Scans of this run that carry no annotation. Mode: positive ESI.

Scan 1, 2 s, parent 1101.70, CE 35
strong (>30%): 665.36 1083.59
medium (5-30%): 339.18 485.31 486.32 607.34 647.31 891.29 970.46 1043.55
weak (<5%): 324.13 372.10 391.35 504.24 514.41 536.20 598.51 632.38 637.39 712.41 745.27 778.48 834.34 859.42 873.60 875.41 892.43 988.29

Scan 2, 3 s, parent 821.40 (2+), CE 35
strong (>30%): 668.52 682.53 739.12 804.56 812.70 1133.46 1169.46 1226.46
medium (5-30%): 396.29 478.33 648.34 677.07 691.08 693.36 701.95 725.17 734.00 747.55 799.18 803.79 962.41 1070.38 1134.48 1170.56 1227.56 1246.61 1247.69 1363.74

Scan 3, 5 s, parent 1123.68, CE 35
strong (>30%): 1065.63
medium (5-30%): 994.59 1105.64
weak (<5%): 863.51 898.61 948.61 1037.62 1061.67 1066.61 1095.64 1106.76

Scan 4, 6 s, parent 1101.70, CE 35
strong (>30%): 665.28
medium (5-30%): 339.22 485.32 486.30 504.31 607.32 647.36 745.33 892.39 1043.46 1083.68
weak (<5%): 357.30 391.35 514.29 535.81 598.38 619.35 632.37 833.48 834.40 859.52 875.46 891.41 970.41 988.42 1073.55

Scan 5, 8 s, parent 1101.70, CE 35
strong (>30%): 665.26 1083.64
medium (5-30%): 339.17 485.29 486.25 607.34 647.35 891.40 1043.46
weak (<5%): 357.00 372.19 422.15 504.34 514.16 536.19 598.47 619.38 632.30 637.11 745.18 834.48 859.32 873.58 874.58 892.43 970.47 988.56 1073.47

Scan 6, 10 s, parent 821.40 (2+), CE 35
strong (>30%): 478.34 668.27 669.01 682.31 683.06 691.00 725.06 733.59 739.10 804.17 812.41 813.10 1133.52 1169.46 1226.53 1246.57
medium (5-30%): 396.25 648.37 677.04 701.96 730.39 799.11 804.88 1070.43 1134.48 1170.52 1227.52 1247.59

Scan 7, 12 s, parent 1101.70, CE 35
strong (>30%): 647.37 665.27
medium (5-30%): 339.24 485.26 486.10 504.24 607.28 891.52 1043.41 1083.63
weak (<5%): 357.30 372.29 391.28 514.26 536.25 598.42 632.40 637.31 745.35 746.26 778.25 834.28 859.40 873.55 892.41 970.58 988.57 1073.46

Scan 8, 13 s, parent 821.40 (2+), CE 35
strong (>30%): 668.30 682.61 739.05 804.22 812.70 1169.49 1226.58 1246.65
medium (5-30%): 478.24 577.41 583.38 648.38 668.96 676.89 691.14 701.99 724.84 725.53 733.97 799.21 804.97 813.57 1133.51 1134.56 1141.50 1170.54 1227.56 1247.71

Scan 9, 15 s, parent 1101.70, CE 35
strong (>30%): 665.34
medium (5-30%): 339.19 485.24 486.31 607.26 647.33 891.38 892.48 988.49 1043.56 1083.72
weak (<5%): 356.97 372.23 391.39 504.37 514.25 536.21 598.37 619.37 632.41 637.47 745.24 834.26 859.45 970.46 1042.96 1073.57 1083.11

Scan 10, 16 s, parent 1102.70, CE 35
strong (>30%): 665.23 666.29 1084.62
medium (5-30%): 339.20 485.33 486.29 504.23 505.33 607.30 647.29 648.37 892.41 893.59 971.56 1044.50
weak (<5%): 391.04 487.27 514.34 536.27 608.05 632.49 745.54 746.38 874.53 989.51 1043.45 1074.42 1083.67

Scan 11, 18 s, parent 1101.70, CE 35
strong (>30%): 665.29
medium (5-30%): 339.16 485.30 486.29 504.34 607.30 647.29 891.40 892.40 1043.38 1083.54
weak (<5%): 357.16 372.37 391.31 422.34 514.29 536.42 598.29 632.28 745.25 833.36 834.37 859.35 873.47 875.40 970.37 988.43 1073.60

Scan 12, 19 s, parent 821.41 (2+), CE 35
strong (>30%): 668.35 682.29 683.00 739.03 799.15 804.27 812.79 1169.51 1226.54 1246.56
medium (5-30%): 396.25 478.19 583.32 648.27 668.99 676.96 691.01 702.00 725.08 733.62 805.04 813.56 962.45 1133.55 1134.52 1170.47 1227.55 1247.60

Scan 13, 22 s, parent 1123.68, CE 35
strong (>30%): 1065.63
medium (5-30%): 994.70 1105.67
weak (<5%): 863.56 898.60 948.63 1037.69 1061.64 1066.67 1095.63

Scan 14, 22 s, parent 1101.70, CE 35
strong (>30%): 665.28
medium (5-30%): 485.32 486.27 607.38 647.35 891.42 892.45 1043.49 1083.63
weak (<5%): 311.28 339.19 357.24 391.27 456.16 504.36 514.27 598.23 619.36 632.29 637.35 712.55 745.37 817.22 834.38 873.70 970.49 988.54 1073.57

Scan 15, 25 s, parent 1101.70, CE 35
strong (>30%): 665.31
medium (5-30%): 339.17 485.34 486.28 607.29 647.31 891.43 892.42 1043.51 1083.65
weak (<5%): 357.10 372.24 391.27 456.26 504.16 514.25 536.36 598.23 745.35 834.48 857.53 859.45 873.35 922.28 969.92 970.64 988.46 1073.40

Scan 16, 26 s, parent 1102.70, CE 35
strong (>30%): 647.34 665.30 666.27 1084.57
medium (5-30%): 339.33 357.29 372.19 485.26 486.29 487.38 537.36 607.21 608.28 633.30 648.39 892.07 893.42 971.54 989.22 1043.42 1044.50 1074.50
weak (<5%): 391.48 504.40 514.33 598.31 632.31 860.60

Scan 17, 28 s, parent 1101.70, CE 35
strong (>30%): 665.38
medium (5-30%): 485.30 486.34 504.29 607.33 647.35 891.38 892.45 1043.39 1083.67
weak (<5%): 339.20 372.21 388.52 391.32 514.40 536.05 579.35 598.34 619.35 632.27 745.28 746.28 834.37 859.59 873.71 970.52 988.55 1073.66

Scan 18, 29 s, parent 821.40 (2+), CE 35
strong (>30%): 668.92 682.60 725.05 733.63 738.86 804.29 805.00 812.43 813.12 1133.48 1169.48 1226.65 1246.60
medium (5-30%): 478.19 577.36 648.43 668.23 676.88 691.08 702.16 739.52 791.70 799.15 962.46 1134.61 1170.58 1227.61 1247.56

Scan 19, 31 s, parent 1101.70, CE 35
strong (>30%): 665.26
medium (5-30%): 485.29 486.23 607.32 647.38 891.35 988.47 1043.42 1083.55
weak (<5%): 339.26 357.22 372.32 391.25 504.26 514.35 535.18 536.30 598.30 632.34 712.41 745.22 834.30 859.39 873.63 874.95 892.37 970.51 1073.38

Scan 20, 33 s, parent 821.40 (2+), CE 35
strong (>30%): 668.54 682.52 739.10 804.18 805.11 812.75 1169.49 1226.49 1246.61
medium (5-30%): 421.33 478.22 583.35 648.44 677.18 691.01 701.99 725.13 733.35 734.08 748.20 799.10 813.52 962.55 1133.51 1134.60 1170.50 1227.55 1247.65

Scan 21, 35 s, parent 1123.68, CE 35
strong (>30%): 1065.63
medium (5-30%): 994.59 1105.66
weak (<5%): 863.40 898.51 948.71 1037.63 1061.63 1066.71 1095.66 1106.70

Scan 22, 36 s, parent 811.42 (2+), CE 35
strong (>30%): 680.17 736.67
medium (5-30%): 666.13 681.04 722.38 723.10 737.52 788.16 789.00 793.24 794.07 801.74 1065.52 1164.55 1165.60 1221.58 1222.57
weak (<5%): 308.22 456.27 538.32 666.95 727.80 728.58 994.47 995.45 1066.51 1166.59 1223.59

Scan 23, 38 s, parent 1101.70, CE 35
strong (>30%): 665.32
medium (5-30%): 339.27 485.27 486.36 607.25 647.34 891.40 892.46 1043.41 1083.66
weak (<5%): 372.29 391.23 504.23 514.28 536.36 598.51 632.44 637.33 730.28 745.33 746.44 833.56 834.55 859.49 873.59 970.38 988.58 1073.40

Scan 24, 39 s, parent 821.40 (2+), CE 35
strong (>30%): 478.30 668.51 682.28 682.90 691.12 725.18 733.67 739.00 799.20 804.59 812.43 813.09 1133.50 1134.50 1169.52 1226.61 1227.63 1246.61 1247.68
medium (5-30%): 396.20 648.29 676.89 693.62 701.80 726.38 962.51 1070.52 1170.58

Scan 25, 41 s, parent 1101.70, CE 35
strong (>30%): 665.26
medium (5-30%): 339.23 485.31 486.27 504.31 607.28 647.33 891.42 892.42 970.51 1043.47 1083.56
weak (<5%): 357.24 391.31 514.18 535.95 579.12 598.32 619.40 632.37 637.41 745.29 833.35 834.42 859.30 875.40 988.58 1073.42

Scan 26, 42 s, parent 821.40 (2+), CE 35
strong (>30%): 668.28 668.92 677.12 682.56 690.91 724.98 733.66 739.60 799.04 804.25 805.05 812.42 813.07 1133.57 1169.53 1226.52 1246.59
medium (5-30%): 396.25 421.28 478.25 577.37 648.45 701.75 738.77 1134.55 1170.54 1227.56 1247.59

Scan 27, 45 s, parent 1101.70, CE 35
strong (>30%): 665.27
medium (5-30%): 485.28 486.31 607.40 647.33 891.61 970.48 1043.51 1083.61
weak (<5%): 339.42 372.21 391.16 504.27 514.29 536.34 598.30 619.35 632.28 637.36 745.42 746.34 859.39 873.50 875.15 892.50 922.42 988.41 1073.54

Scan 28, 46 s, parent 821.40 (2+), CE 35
strong (>30%): 668.57 682.54 738.85 804.58 812.69 813.62 1226.50 1246.56
medium (5-30%): 396.30 478.27 648.32 674.04 677.15 690.82 691.57 725.22 739.68 799.19 803.84 962.44 1070.50 1133.51 1134.49 1169.41 1170.42 1227.53 1247.59 1363.59

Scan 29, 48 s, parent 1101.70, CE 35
strong (>30%): 647.36 665.38 1083.66
medium (5-30%): 339.27 485.31 486.19 607.38 891.35 892.43 970.44 1043.46
weak (<5%): 357.24 367.27 372.48 391.26 504.21 514.45 536.26 579.33 598.42 632.31 637.39 730.26 745.35 817.63 834.42 988.48 1073.63

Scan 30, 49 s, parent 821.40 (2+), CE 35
strong (>30%): 668.33 669.11 682.54 691.05 738.80 804.32 805.07 812.71 813.56 1133.58 1169.47 1226.55 1227.56 1246.62
medium (5-30%): 478.33 577.20 583.44 648.36 673.72 676.82 677.44 725.61 733.44 739.62 798.90 962.48 1170.56 1247.69

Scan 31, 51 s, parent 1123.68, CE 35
strong (>30%): 1065.61
medium (5-30%): 994.58 1105.64
weak (<5%): 863.51 898.55 948.61 1037.67 1061.77 1066.69 1095.66

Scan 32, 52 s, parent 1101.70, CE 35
strong (>30%): 647.32 665.29 1083.54
medium (5-30%): 339.21 485.33 486.28 504.17 607.35 891.41 892.33 1043.42
weak (<5%): 357.16 372.19 391.40 514.27 536.20 598.16 619.37 632.27 730.45 745.38 833.28 834.31 857.43 859.16 970.40 988.46 1073.47

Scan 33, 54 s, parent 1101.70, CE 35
strong (>30%): 665.34
medium (5-30%): 339.09 485.24 486.28 607.32 647.34 891.34 1043.51 1083.55
weak (<5%): 357.26 372.22 391.24 504.28 514.23 535.85 598.39 619.41 632.36 637.38 745.36 834.38 857.58 873.36 874.50 892.38 970.47 988.56 1073.45

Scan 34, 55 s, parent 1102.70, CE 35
strong (>30%): 665.29 666.33 1084.71
medium (5-30%): 339.25 485.27 486.33 487.26 608.33 647.30 648.39 892.52 893.44 971.37 989.54 1044.34
weak (<5%): 340.32 373.16 504.34 505.42 515.50 536.37 607.45 632.66 745.70 746.46 874.41 1074.51 1084.04

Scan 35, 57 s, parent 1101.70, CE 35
strong (>30%): 665.37
medium (5-30%): 339.22 485.27 486.37 504.30 607.26 647.23 891.40 892.36 988.61 1043.36 1083.68
weak (<5%): 357.15 372.22 391.33 514.26 536.37 598.42 619.13 632.28 745.47 833.92 834.53 859.45 970.45 1057.55 1073.43 1083.03

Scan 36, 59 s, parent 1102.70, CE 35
strong (>30%): 665.30 666.30 1044.43 1084.54
medium (5-30%): 485.41 486.19 487.24 607.23 608.35 647.33 648.38 892.35 893.34 971.45 1074.47
weak (<5%): 338.92 372.30 391.38 504.40 505.46 515.41 536.56 599.47 633.37 778.51 860.60 874.35 989.45

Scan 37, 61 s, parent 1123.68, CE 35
strong (>30%): 1065.60
medium (5-30%): 994.57 1105.63
weak (<5%): 863.55 898.61 948.64 1037.64 1061.67 1066.61 1095.63

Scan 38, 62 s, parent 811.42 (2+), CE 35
strong (>30%): 680.20 736.78
medium (5-30%): 666.54 681.00 722.76 737.52 788.33 789.03 794.04 1066.53 1164.54 1165.55 1166.64 1222.62
weak (<5%): 308.22 555.32 665.83 723.60 727.74 728.37 793.28 801.88 802.48 994.50 995.47 1065.51 1221.68 1223.61

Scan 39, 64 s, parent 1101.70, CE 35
strong (>30%): 665.38
medium (5-30%): 339.30 485.37 486.33 607.20 647.34 891.38 892.40 970.42 1043.51 1083.56
weak (<5%): 372.22 391.17 504.19 514.15 536.31 598.38 619.24 632.51 637.48 730.36 745.39 834.49 859.21 874.05 875.40 988.57 1073.24

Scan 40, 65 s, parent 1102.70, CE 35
strong (>30%): 665.33 666.37 1044.52 1084.61
medium (5-30%): 339.23 485.28 486.28 487.23 607.41 647.34 648.35 745.54 891.27 892.15 893.23 971.37 989.45
weak (<5%): 340.24 536.30 599.27 608.29 620.34 638.48 746.48 835.59 874.70 1043.81 1074.41

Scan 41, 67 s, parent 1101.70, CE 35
strong (>30%): 665.34
medium (5-30%): 339.23 485.32 486.25 504.24 607.35 647.25 891.47 970.56 1043.40 1083.69
weak (<5%): 357.23 422.27 514.31 535.47 536.43 598.39 745.43 746.46 833.33 834.33 859.53 873.39 875.42 892.53 988.67 1073.61 1083.03

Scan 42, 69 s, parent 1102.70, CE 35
strong (>30%): 665.40 666.38 1084.58
medium (5-30%): 339.26 485.29 486.31 487.35 608.37 647.19 648.32 892.30 893.42 971.49 1044.39
weak (<5%): 340.40 504.26 514.40 537.37 599.38 607.22 638.29 746.23 834.53 860.52 923.02 989.64 1056.59 1083.37

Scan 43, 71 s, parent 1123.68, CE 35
strong (>30%): 1065.62
medium (5-30%): 994.60 1105.67
weak (<5%): 863.42 898.56 948.58 1037.62 1061.64 1066.71 1095.64

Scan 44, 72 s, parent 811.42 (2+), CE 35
strong (>30%): 680.50 736.70
medium (5-30%): 665.91 666.55 679.86 723.07 737.55 788.21 789.07 793.48 1065.47 1164.54 1165.55 1221.57 1222.63
weak (<5%): 308.18 439.15 456.20 681.46 722.38 727.45 728.11 794.48 802.09 994.51 995.53 1066.48 1166.54

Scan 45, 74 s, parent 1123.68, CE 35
strong (>30%): 1065.62
medium (5-30%): 994.57 1105.66
weak (<5%): 863.40 898.51 948.66 1037.60 1061.69 1066.58 1095.63 1106.70

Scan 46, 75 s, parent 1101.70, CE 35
strong (>30%): 665.25
medium (5-30%): 485.32 607.28 647.38 891.35 1043.37 1083.71
weak (<5%): 339.10 357.22 372.27 391.40 486.33 504.32 514.49 536.28 598.24 632.24 637.33 745.36 816.55 834.45 859.39 873.50 892.49 970.37 988.46 1073.73 1083.09

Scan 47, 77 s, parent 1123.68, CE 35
strong (>30%): 1065.64
medium (5-30%): 994.58 1105.66
weak (<5%): 863.55 898.50 948.74 1037.60 1061.70 1066.61 1095.62 1106.68

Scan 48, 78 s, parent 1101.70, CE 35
strong (>30%): 665.27
medium (5-30%): 339.21 485.25 486.26 607.25 647.38 891.55 1043.36 1083.65
weak (<5%): 357.37 391.25 422.30 504.27 514.29 535.47 536.33 598.18 632.26 712.36 730.41 745.20 833.43 834.56 859.37 892.51 970.40 988.68 1073.49

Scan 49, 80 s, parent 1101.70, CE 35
strong (>30%): 665.30
medium (5-30%): 485.28 486.28 607.26 647.38 891.39 892.44 1043.41 1083.68
weak (<5%): 339.23 357.18 372.30 391.16 438.17 504.26 514.22 536.22 598.48 632.42 637.36 666.04 712.24 745.35 834.41 874.47 970.60 988.52 1073.70

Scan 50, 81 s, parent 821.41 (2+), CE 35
strong (>30%): 668.54 677.15 682.51 739.04 799.00 804.26 812.66 1133.54 1169.50 1226.47 1246.60
medium (5-30%): 396.20 478.26 577.31 648.40 690.79 693.74 702.07 724.82 725.43 733.62 747.59 804.97 813.49 1070.49 1170.49 1227.47 1247.64

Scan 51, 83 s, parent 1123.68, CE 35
strong (>30%): 1065.64
medium (5-30%): 994.57 1105.67
weak (<5%): 863.37 898.61 948.64 1037.61 1061.62 1066.72 1095.64

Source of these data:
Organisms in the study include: Glycyrrhiza glabra, Glycyrrhiza pallidiflora, Glycyrrhiza uralensis
Acquired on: LTQ-FT (Thermo Fisher Scientific)
Sample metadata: tissue: leaf; organism: Glycyrrhiza uralensis; isolate: KDRI2022_SE34_GU0001
Study: Comparison of leaf metabolits among Glycyrrhiza species
